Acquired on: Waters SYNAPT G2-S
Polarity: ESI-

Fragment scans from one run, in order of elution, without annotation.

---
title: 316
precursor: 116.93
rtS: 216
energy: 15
masses: [99.93, 116.93, 116.93]
heights: [100, 30, 14]

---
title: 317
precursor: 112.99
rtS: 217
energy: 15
masses: [99.93]
heights: [100]

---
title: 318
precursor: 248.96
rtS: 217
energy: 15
masses: [148.90, 180.91, 136.93, 137.18]
heights: [100, 58, 55, 45]

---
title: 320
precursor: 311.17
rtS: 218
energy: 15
masses: [311.17, 183.01, 197.03, 184.02, 130.96, 119.05, 185.01, 300.45, 208.60, 239.08, 174.96, 200.88, 211.04, 295.64, 124.94, 204.86, 110.08, 206.85, 117.39, 265.83, 158.38, 196.90]
heights: [100, 69, 12, 10, 9, 8, 6, 6, 6, 5, 5, 5, 5, 4, 4, 4, 4, 4, 3, 3, 3, 3]

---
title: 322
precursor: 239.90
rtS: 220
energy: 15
masses: [132.91, 150.92, 148.90, 130.97, 146.97, 133.91, 221.86, 105.21, 70.94, 151.90, 102.97, 208.68, 206.87, 102.97, 166.92, 156.90, 175.12, 133.18, 151.92, 118.97, 162.89, 224.86]
heights: [100, 90, 32, 18, 16, 12, 11, 10, 10, 9, 8, 7, 7, 7, 7, 6, 6, 6, 6, 6, 6, 6]

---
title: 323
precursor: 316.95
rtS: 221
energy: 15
masses: [112.99, 262.35, 227.88, 174.96, 79.96, 116.93, 228.89, 87.30, 180.91, 228.89, 146.94, 228.88, 209.87, 99.93, 226.87, 248.83, 136.93, 209.33, 226.88, 100.93, 175.24, 248.90]
heights: [100, 73, 71, 58, 56, 47, 44, 42, 38, 30, 29, 29, 25, 25, 22, 22, 21, 20, 19, 19, 17, 17]

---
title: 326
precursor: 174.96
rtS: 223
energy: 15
masses: [129.14, 67.94, 134.35, 85.06, 128.58, 112.78, 61.70, 130.97, 51.99, 156.42, 98.30, 57.01, 60.77, 152.76, 96.83, 133.49, 80.42, 142.28, 117.71, 74.83, 133.24, 170.26]
heights: [100, 60, 47, 42, 41, 41, 38, 32, 31, 28, 27, 27, 27, 27, 26, 25, 24, 24, 23, 21, 21, 20]

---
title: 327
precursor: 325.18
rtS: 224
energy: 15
masses: [325.18, 183.01, 184.01, 197.03, 149.91, 146.94, 119.05, 116.93, 120.05, 239.08, 234.87]
heights: [100, 78, 5, 5, 4, 4, 4, 4, 4, 4, 3]

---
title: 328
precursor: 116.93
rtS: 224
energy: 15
masses: [99.93, 100.93, 51.77]
heights: [100, 95, 28]

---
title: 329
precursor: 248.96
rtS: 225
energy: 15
masses: [136.88, 137.12, 137.16, 136.92, 113.99, 148.90, 159.89, 137.20, 137.89, 230.85, 116.93, 73.03, 148.05, 137.45, 202.88, 137.50, 137.56]
heights: [100, 83, 70, 48, 39, 30, 30, 16, 14, 12, 12, 11, 10, 9, 8, 8, 8]

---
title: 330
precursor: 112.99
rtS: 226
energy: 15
masses: [99.93, 66.44]
heights: [100, 51]

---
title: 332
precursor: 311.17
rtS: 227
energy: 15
masses: [311.17, 183.01, 184.02, 174.96, 130.97, 197.03, 119.05, 175.27, 138.95, 111.23, 77.95, 226.00, 197.88, 139.36, 197.02, 128.38, 140.20, 62.56, 222.02, 185.01, 268.56, 154.18]
heights: [100, 58, 18, 13, 10, 8, 7, 6, 5, 5, 5, 4, 4, 4, 4, 4, 4, 3, 3, 3, 3, 3]

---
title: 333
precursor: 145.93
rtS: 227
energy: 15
masses: [60.52, 106.32, 123.01, 62.82, 99.74]
heights: [100, 90, 70, 59, 46]

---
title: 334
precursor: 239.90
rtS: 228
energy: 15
masses: [150.91, 132.90, 133.90, 151.92, 102.97, 148.90, 150.92, 50.64, 130.91, 150.91, 222.86, 220.86, 221.83, 146.90, 148.90, 130.96, 118.97, 151.89, 151.37, 134.92, 136.94, 116.93]
heights: [100, 45, 44, 40, 40, 35, 34, 27, 23, 20, 18, 18, 18, 17, 17, 16, 16, 15, 14, 13, 13, 12]

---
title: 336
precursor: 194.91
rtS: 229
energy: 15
masses: [148.90, 133.89, 159.89, 148.52, 134.90, 76.97]
heights: [100, 46, 38, 37, 27, 20]

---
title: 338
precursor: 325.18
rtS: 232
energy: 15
masses: [325.18, 183.01, 184.02, 119.05, 197.03, 185.01, 119.05, 133.93, 261.22, 235.91, 102.95, 325.30, 285.72, 63.92, 212.96, 218.88, 248.12]
heights: [100, 56, 10, 4, 4, 3, 3, 3, 3, 3, 3, 3, 2, 2, 2, 2, 2]

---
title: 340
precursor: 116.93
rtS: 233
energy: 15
masses: [99.93, 116.93, 100.93, 101.11, 107.53]
heights: [100, 59, 16, 12, 11]

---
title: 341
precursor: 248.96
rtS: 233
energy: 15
masses: [204.85, 112.99, 174.92, 156.90, 101.19, 136.92]
heights: [100, 76, 76, 69, 48, 48]

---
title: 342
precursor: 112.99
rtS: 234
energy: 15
masses: [99.92, 79.86, 82.28]
heights: [100, 33, 31]

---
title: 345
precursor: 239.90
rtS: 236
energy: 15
masses: [150.92, 132.90, 148.90, 174.95, 76.97, 225.00, 160.04, 205.86, 134.90, 222.86, 151.30, 152.91, 194.91, 133.07, 133.15, 102.96, 148.92, 120.95, 203.83, 130.97, 134.35]
heights: [100, 62, 50, 28, 17, 12, 11, 11, 10, 10, 7, 7, 7, 6, 6, 6, 5, 5, 5, 5, 5]

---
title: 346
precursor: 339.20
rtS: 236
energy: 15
masses: [339.20, 183.01, 119.05, 157.93, 170.00, 197.03, 259.63, 183.75, 320.79, 198.03, 206.85, 211.05, 253.08, 154.95, 244.89, 150.91, 132.61, 184.02, 184.43, 157.93, 184.00, 229.88]
heights: [100, 20, 9, 4, 3, 3, 3, 3, 3, 2, 2, 2, 2, 2, 2, 2, 2, 2, 2, 2, 2, 2]

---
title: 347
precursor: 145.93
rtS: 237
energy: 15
masses: [86.21]
heights: [100]

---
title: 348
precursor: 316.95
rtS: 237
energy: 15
masses: [227.88, 226.88, 208.86, 112.98, 209.87, 229.90, 211.88, 248.90, 211.83, 244.89, 78.96, 116.93, 206.85, 213.79, 174.96, 188.86, 228.88, 281.80, 257.87, 138.91, 80.48, 103.16]
heights: [100, 74, 68, 66, 40, 38, 37, 37, 31, 31, 29, 28, 28, 28, 27, 26, 20, 20, 19, 18, 17, 15]

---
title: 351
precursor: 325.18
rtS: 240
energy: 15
masses: [325.18, 183.01, 197.03, 184.02, 102.95, 147.06, 184.01, 311.88, 259.85]
heights: [100, 60, 5, 4, 4, 3, 3, 2, 2]

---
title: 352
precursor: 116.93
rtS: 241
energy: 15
masses: [99.93, 116.93, 100.93, 92.03, 99.92]
heights: [100, 58, 28, 25, 18]

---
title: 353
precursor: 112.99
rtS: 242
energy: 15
masses: [99.93]
heights: [100]

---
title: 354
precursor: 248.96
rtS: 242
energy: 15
masses: [230.90, 184.03, 136.92, 116.93, 121.03, 185.89, 136.93]
heights: [100, 56, 54, 53, 33, 26, 23]

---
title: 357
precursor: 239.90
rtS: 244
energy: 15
masses: [132.91, 150.91, 148.90, 162.89, 151.92, 76.97, 130.96, 149.90, 155.99, 196.86, 224.86, 134.90, 95.63, 54.40, 151.91, 220.83, 151.31, 168.92, 204.86, 145.90, 207.86, 221.84]
heights: [100, 78, 73, 39, 32, 27, 26, 25, 22, 15, 15, 15, 13, 12, 11, 10, 9, 9, 9, 9, 8, 8]

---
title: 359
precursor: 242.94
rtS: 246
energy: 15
masses: [146.96, 150.90, 208.87, 147.90, 152.92, 243.03, 225.86, 207.86, 102.97, 157.29, 148.79, 93.03, 208.07, 138.04, 149.90, 224.87, 150.90, 78.96]
heights: [100, 98, 87, 77, 75, 65, 50, 48, 37, 37, 35, 33, 33, 29, 29, 29, 27, 27]

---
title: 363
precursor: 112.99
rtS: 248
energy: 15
masses: [97.93, 68.85, 99.93]
heights: [100, 68, 56]

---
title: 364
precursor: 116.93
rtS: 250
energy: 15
masses: [99.93, 116.93, 100.93, 116.92, 100.92, 101.15]
heights: [100, 53, 45, 15, 15, 13]

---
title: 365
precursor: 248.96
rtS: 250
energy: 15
masses: [147.89, 91.02, 187.85, 188.86, 159.89, 223.04, 230.82, 168.87, 237.27]
heights: [100, 57, 48, 45, 34, 34, 31, 23, 23]

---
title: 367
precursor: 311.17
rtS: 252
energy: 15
masses: [311.17, 183.01, 184.01, 164.71, 275.29, 197.03, 228.62, 58.36, 186.36, 69.45, 130.97, 178.26, 218.61, 155.14, 162.26, 241.41, 254.27, 72.53, 119.05, 211.04, 62.28, 174.95]
heights: [100, 67, 12, 8, 7, 5, 5, 5, 5, 5, 5, 4, 4, 4, 4, 4, 4, 3, 3, 3, 3, 3]

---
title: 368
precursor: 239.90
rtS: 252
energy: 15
masses: [150.91, 132.91, 146.96, 148.90, 143.02, 203.83, 207.86, 220.86, 174.96, 152.91, 151.92, 86.98, 131.32, 146.90, 194.90, 192.91, 222.86, 175.96, 221.86, 223.83, 102.85, 130.97]
heights: [100, 34, 30, 29, 20, 17, 15, 15, 13, 12, 12, 9, 8, 8, 7, 6, 6, 5, 5, 5, 5, 5]

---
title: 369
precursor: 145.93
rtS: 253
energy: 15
masses: [145.89]
heights: [100]

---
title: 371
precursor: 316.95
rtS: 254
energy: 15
masses: [303.05, 112.98, 127.34, 229.11, 227.88, 229.87, 121.03, 202.88, 180.91, 210.88, 208.86, 226.36, 79.96, 208.90, 170.83, 170.24, 72.60, 126.76, 116.93, 59.01, 114.94, 149.90]
heights: [100, 90, 78, 76, 71, 65, 62, 62, 61, 61, 60, 58, 54, 47, 42, 40, 38, 36, 33, 33, 29, 28]

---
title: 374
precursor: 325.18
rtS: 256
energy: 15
masses: [325.18, 183.01, 184.01, 102.95, 119.05, 85.39, 156.46, 149.91, 248.26]
heights: [100, 70, 12, 7, 6, 5, 3, 3, 3]

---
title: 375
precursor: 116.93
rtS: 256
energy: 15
masses: [99.92, 100.93, 100.84, 54.23, 79.86]
heights: [100, 21, 21, 16, 16]

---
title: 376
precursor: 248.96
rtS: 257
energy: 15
masses: [160.99, 147.89, 116.93, 159.02, 190.02, 79.96, 156.91, 167.86, 205.84]
heights: [100, 74, 70, 52, 48, 34, 32, 32, 28]

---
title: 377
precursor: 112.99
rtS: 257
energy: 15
masses: [87.40, 99.93]
heights: [100, 44]

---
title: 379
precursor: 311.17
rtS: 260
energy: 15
masses: [183.01, 311.16, 235.55, 119.05, 174.96, 185.01, 239.07, 56.97, 293.68, 277.76, 228.86, 184.02, 172.04, 197.03, 240.43, 246.34, 199.99, 102.97, 268.76, 61.10, 150.91, 75.80]
heights: [100, 93, 13, 11, 11, 10, 9, 8, 8, 8, 7, 7, 7, 7, 6, 6, 6, 6, 6, 5, 5, 5]

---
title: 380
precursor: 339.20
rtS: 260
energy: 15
masses: [339.20, 183.01, 119.05, 206.90, 159.95, 197.03, 115.92, 206.85, 339.17, 138.91, 305.85, 234.89, 185.01, 294.91, 150.91, 325.40, 209.86, 286.84, 278.85, 323.85, 202.88]
heights: [100, 59, 13, 8, 8, 6, 5, 5, 5, 5, 4, 4, 4, 3, 3, 3, 3, 3, 3, 3, 2]

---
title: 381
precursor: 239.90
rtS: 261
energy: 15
masses: [150.92, 132.91, 148.90, 76.97, 162.90, 222.86, 146.96, 131.90, 120.06, 134.00, 147.32, 147.89, 204.85, 159.89, 224.87, 106.66, 130.97, 160.89, 143.89, 225.21, 119.26, 203.83]
heights: [100, 75, 34, 13, 10, 10, 9, 8, 8, 7, 7, 6, 6, 6, 6, 5, 5, 5, 5, 5, 4, 4]

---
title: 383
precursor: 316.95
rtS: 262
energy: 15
masses: [116.93, 112.98, 136.90, 175.67, 59.63, 228.89, 227.89, 236.09, 248.91, 103.00, 113.09, 192.87, 244.86, 59.52, 86.98, 143.52, 210.87, 302.80, 203.84, 228.01, 298.81, 154.89]
heights: [100, 89, 65, 62, 58, 58, 45, 42, 38, 35, 35, 27, 25, 24, 23, 23, 20, 20, 19, 19, 18, 17]

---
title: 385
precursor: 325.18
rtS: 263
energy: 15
masses: [325.18, 183.01, 184.02, 197.03, 239.07, 119.05, 104.07, 305.12, 198.03, 151.92, 146.94, 72.36]
heights: [100, 73, 8, 8, 6, 5, 4, 4, 3, 3, 3, 3]

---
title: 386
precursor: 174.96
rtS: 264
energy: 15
masses: [156.86, 118.97, 108.05, 74.98]
heights: [100, 36, 34, 34]

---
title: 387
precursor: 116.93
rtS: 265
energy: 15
masses: [116.93, 99.93, 100.93, 100.30, 102.56, 102.58]
heights: [100, 91, 16, 12, 9, 7]

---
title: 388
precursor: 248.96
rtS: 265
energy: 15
masses: [187.85, 146.88, 249.08, 107.05, 116.93, 181.44, 152.92, 180.91, 54.66, 184.88, 113.76]
heights: [100, 58, 55, 45, 44, 44, 41, 39, 33, 31, 23]

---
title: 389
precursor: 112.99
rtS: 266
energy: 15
masses: [99.93]
heights: [100]

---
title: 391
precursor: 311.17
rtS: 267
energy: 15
masses: [183.01, 311.17, 119.05, 197.03, 130.97, 174.96, 203.58, 284.53, 212.05, 247.81, 184.01, 185.01, 131.37]
heights: [100, 87, 15, 7, 6, 5, 5, 5, 5, 5, 4, 4, 4]

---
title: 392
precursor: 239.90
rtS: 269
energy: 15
masses: [150.91, 132.90, 162.89, 167.43, 222.86, 148.90, 130.97, 157.65, 86.98, 104.26, 130.96, 91.53, 220.86, 225.87, 160.89, 156.83, 224.86, 151.01, 224.87, 203.82, 152.92, 192.91]
heights: [100, 92, 25, 24, 23, 21, 18, 13, 12, 12, 12, 11, 11, 11, 11, 10, 10, 10, 9, 9, 8, 8]

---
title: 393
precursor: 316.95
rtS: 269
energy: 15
masses: [227.88, 207.86, 116.93, 226.88, 152.92, 102.95, 250.90, 273.88, 153.09, 142.21, 206.89, 113.12, 230.82, 203.85, 210.86, 189.15, 208.98]
heights: [100, 84, 77, 47, 43, 40, 39, 38, 32, 27, 26, 26, 25, 22, 22, 19, 18]

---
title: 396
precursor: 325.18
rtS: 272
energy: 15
masses: [325.18, 183.01, 119.05, 102.95, 154.33, 320.12, 65.14, 184.02, 225.06, 263.73, 150.92, 186.01, 315.91, 197.03, 302.20, 170.00, 175.96, 325.55, 140.25, 230.82, 293.18, 183.20]
heights: [100, 52, 9, 5, 5, 4, 4, 4, 3, 3, 3, 3, 3, 3, 3, 3, 3, 3, 3, 2, 2, 2]

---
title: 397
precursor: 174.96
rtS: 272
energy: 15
masses: [130.97, 62.01, 160.89, 135.93, 102.97, 110.81]
heights: [100, 87, 38, 38, 35, 27]

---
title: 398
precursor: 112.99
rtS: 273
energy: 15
masses: [99.92]
heights: [100]

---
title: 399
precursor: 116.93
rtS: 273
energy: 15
masses: [99.93, 116.93, 99.92, 66.88, 53.61, 116.96, 100.38, 72.81, 67.29, 72.54]
heights: [100, 79, 67, 40, 28, 28, 26, 25, 20, 19]

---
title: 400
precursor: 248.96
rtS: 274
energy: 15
masses: [232.83, 150.94, 157.82, 138.91, 168.86, 106.04, 159.91, 232.91]
heights: [100, 89, 61, 53, 47, 45, 39, 39]

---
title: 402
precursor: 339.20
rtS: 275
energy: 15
masses: [339.20, 183.01, 184.01, 248.40, 185.01, 327.26, 78.03, 209.91, 200.46, 307.60, 85.75, 212.84, 320.63, 174.76, 262.99, 294.79, 181.61, 138.91, 274.83, 319.69, 203.39, 308.69]
heights: [100, 37, 6, 6, 4, 4, 4, 4, 4, 4, 3, 3, 3, 3, 3, 3, 3, 3, 3, 3, 2, 2]

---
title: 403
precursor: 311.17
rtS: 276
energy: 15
masses: [311.17, 183.01, 184.02, 130.97, 174.96, 146.96, 119.05, 148.96, 155.99, 159.89, 86.98, 206.85, 174.95, 197.03, 247.21, 225.06]
heights: [100, 57, 12, 7, 6, 4, 4, 3, 3, 3, 3, 3, 3, 3, 3, 2]

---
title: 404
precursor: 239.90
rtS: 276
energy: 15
masses: [150.92, 132.91, 148.90, 174.95, 133.90, 152.92, 149.91, 223.08, 149.22, 167.91, 147.90, 130.97, 162.89, 126.72, 159.89, 172.88]
heights: [100, 26, 23, 19, 14, 11, 9, 9, 8, 5, 5, 4, 4, 4, 4, 4]

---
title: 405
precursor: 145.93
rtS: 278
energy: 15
masses: [132.43, 128.36, 56.72]
heights: [100, 93, 81]

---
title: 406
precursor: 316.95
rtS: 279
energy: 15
masses: [272.89, 112.99, 138.94, 280.80, 208.87, 280.79, 258.87, 252.93, 228.90, 240.98, 112.99, 230.89, 96.14, 228.88, 181.88, 272.82, 285.45, 156.98, 130.97, 211.88, 146.97, 234.04]
heights: [100, 92, 55, 34, 32, 29, 27, 26, 24, 23, 21, 18, 16, 16, 16, 16, 15, 15, 14, 14, 13, 13]

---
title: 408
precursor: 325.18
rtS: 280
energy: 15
masses: [325.18, 183.01, 184.02, 185.01, 108.98, 180.68, 119.05, 190.87, 179.00, 148.40, 258.48]
heights: [100, 71, 8, 5, 4, 4, 3, 3, 3, 3, 3]
